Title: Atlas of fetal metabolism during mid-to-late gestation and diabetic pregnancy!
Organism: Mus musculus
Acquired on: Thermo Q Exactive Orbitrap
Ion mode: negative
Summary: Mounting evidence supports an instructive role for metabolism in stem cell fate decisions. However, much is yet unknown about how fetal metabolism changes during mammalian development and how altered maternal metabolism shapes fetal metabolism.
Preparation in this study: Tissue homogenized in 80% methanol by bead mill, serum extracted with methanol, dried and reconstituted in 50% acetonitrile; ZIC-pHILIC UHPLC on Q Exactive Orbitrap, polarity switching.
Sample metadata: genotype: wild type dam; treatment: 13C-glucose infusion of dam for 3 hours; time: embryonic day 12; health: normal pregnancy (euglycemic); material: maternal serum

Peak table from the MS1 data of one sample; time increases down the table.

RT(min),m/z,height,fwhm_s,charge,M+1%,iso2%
6.48,173.0806,6.1e4,28,-,-,-
6.48,191.0547,5.8e4,26,-,-,-
6.48,135.0224,4.3e4,23,-,-,-
6.48,315.0918,4.1e4,26,-,-,-
6.48,340.9846,3.0e4,13,-,-,-
6.48,273.0274,2.9e4,19,-,-,-
6.48,333.9937,2.1e4,16,-,-,-
6.48,140.9639,1.7e4,41,-,-,-
6.48,328.9237,1.7e4,35,-,-,-
6.53,333.0673,1.4e5,16,-,-,-
6.53,331.0517,1.4e5,16,-,-,-
6.53,294.9901,1.3e5,19,-,-,-
6.53,182.8979,8.4e4,38,-,-,-
6.53,296.9870,7.8e4,19,-,-,-
6.53,167.0423,7.8e4,13,-,-,-
6.53,90.9697,7.4e4,113,-,-,-
6.53,289.9942,7.3e4,19,-,-,-
6.53,316.9794,6.2e4,29,-,-,-
6.53,298.9857,5.4e4,19,-,-,-
6.53,211.0000,5.0e4,22,-,-,-
6.53,361.0622,4.8e4,16,-,-,-
6.53,378.1072,4.7e4,16,-,-,-
6.53,157.0101,3.5e4,13,-,-,-
6.53,125.8987,2.7e4,29,-,-,-
6.53,347.0831,2.5e4,13,-,-,-
6.53,184.9680,1.8e4,13,-,-,-
6.58,214.7817,3.2e5,16,-,-,-
6.58,216.7792,3.0e5,16,-,-,-
6.58,212.7843,1.7e5,16,-,-,-
6.58,134.8930,1.6e5,10,-,-,-
6.58,218.7768,1.4e5,16,-,-,-
6.58,279.0517,9.8e4,13,-,-,-
6.58,135.0105,7.6e4,31,-,-,-
6.58,359.0464,5.7e4,16,-,-,-
6.58,246.9601,2.5e4,39,-,-,-
6.64,142.9156,3.3e5,22,-,-,-
6.64,168.8346,3.0e5,22,-,-,-
6.64,216.9526,2.9e5,16,-,-,-
6.64,214.9546,2.7e5,13,-,-,-
6.64,172.8284,2.6e5,22,-,-,-
6.64,205.0362,2.4e5,19,-,-,-
6.64,174.8273,9.8e4,22,-,-,-
6.64,330.8599,9.1e4,13,-,-,-
6.64,332.8579,8.8e4,16,-,-,-
6.64,230.9683,8.2e4,13,-,-,-
6.64,270.9449,8.2e4,16,-,-,-
6.64,253.8826,7.1e4,13,-,-,-
6.64,272.9428,6.7e4,16,-,-,-
6.64,255.8803,6.7e4,16,-,-,-
6.64,318.0003,4.8e4,13,-,-,-
6.64,178.8137,3.8e4,16,-,-,-
6.64,256.8777,3.4e4,13,-,-,-
6.64,184.9336,3.4e4,32,-,-,-
6.64,176.8160,3.0e4,13,-,-,-
6.64,196.0730,2.8e4,13,-,-,-
6.69,260.9965,2.9e5,15,-,-,-
6.69,411.0807,2.3e5,22,1,13,-
6.69,182.8235,1.8e5,19,-,-,-
6.69,168.0168,1.5e5,22,-,-,-
6.69,239.1137,1.2e5,22,-,-,-
6.69,166.9971,9.1e4,13,-,-,-
6.69,305.0436,8.7e4,49,-,-,-
6.69,180.8255,8.2e4,13,-,-,-
6.69,167.0120,7.6e4,19,-,-,-
6.69,184.8215,7.6e4,15,-,-,-
6.69,166.9621,7.1e4,22,-,-,-
6.69,185.0205,5.3e4,16,-,-,-
6.69,253.0182,4.2e4,19,-,-,-
6.69,124.0134,3.3e4,19,-,-,-
6.74,262.9947,3.2e5,19,-,-,-
6.74,160.8403,3.1e5,12,-,-,-
6.74,162.8374,2.9e5,15,-,-,-
6.74,239.0024,2.5e5,15,-,-,-
6.74,138.8737,2.4e5,25,-,-,-
6.74,96.9785,2.1e5,19,-,-,-
6.74,136.8758,2.1e5,25,-,-,-
6.74,448.1302,1.8e5,15,1,43,-
6.74,202.9962,1.5e5,19,-,-,-
6.74,290.0056,1.2e5,22,-,-,-
6.74,96.9641,1.1e5,18,-,-,-
6.74,130.9556,1.1e5,21,-,-,-
6.74,292.0036,1.1e5,22,-,-,-
6.74,164.8344,9.0e4,15,-,-,-
6.74,140.8708,8.2e4,28,-,-,-
6.74,135.0336,7.2e4,28,-,-,-
6.74,135.0690,6.3e4,29,-,-,-
6.74,182.8956,6.1e4,31,-,-,-
6.74,269.0137,6.1e4,19,-,-,-
6.74,365.0457,5.8e4,12,-,-,-
6.74,323.0775,5.7e4,34,-,-,-
6.74,201.0753,5.2e4,25,-,-,-
6.74,96.9622,4.9e4,12,-,-,-
6.74,252.0706,3.7e4,15,-,-,-
6.79,330.9174,3.2e5,18,1,26,49
6.79,335.0259,2.8e5,21,1,29,23
6.79,312.9068,2.7e5,12,-,-,-
6.79,365.0360,2.6e5,21,-,-,-
6.79,336.0382,2.6e5,21,-,-,-
6.79,209.9327,2.6e5,15,-,-,-
6.79,333.0281,2.5e5,21,1,28,-
